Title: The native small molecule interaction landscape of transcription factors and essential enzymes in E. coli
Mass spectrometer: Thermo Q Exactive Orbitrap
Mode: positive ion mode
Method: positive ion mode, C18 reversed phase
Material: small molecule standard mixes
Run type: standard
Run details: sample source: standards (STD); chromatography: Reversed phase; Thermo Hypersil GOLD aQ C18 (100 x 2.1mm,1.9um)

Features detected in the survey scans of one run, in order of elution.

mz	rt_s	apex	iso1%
297.169	240	5.4e4	-
227.128	240	5.3e4	-
215.143	240	5.1e4	-
332.186	240	4.9e4	-
343.170	240	4.8e4	-
228.102	240	3.8e4	-
397.222	240	3.4e4	-
315.158	240	2.6e4	-
173.096	240	2.5e4	-
429.249	241	1.9e5	-
411.238	241	1.8e5	-
520.271	241	7.9e4	-
552.207	241	7.7e4	-
319.242	241	5.4e4	-
451.231	241	5.2e4	-
420.220	241	5.1e4	-
265.122	241	5.0e4	-
205.123	241	4.7e4	-
177.127	241	4.4e4	-
159.117	241	4.2e4	-
293.136	241	4.0e4	-
215.089	241	3.1e4	-
161.133	241	2.6e4	-
185.081	241	2.3e4	-
403.211	241	2.3e4	-
568.223	242	2.4e5	56
416.186	242	2.2e5	38
574.214	242	1.5e5	29
628.177	242	1.4e5	30
565.216	242	1.3e5	-
623.221	242	1.1e5	-
522.247	242	9.9e4	-
258.206	242	8.8e4	-
583.223	242	6.8e4	-
269.175	242	6.3e4	-
240.196	242	5.9e4	-
569.210	242	5.7e4	-
625.218	242	5.0e4	-
209.132	242	4.8e4	-
285.169	242	2.9e4	-
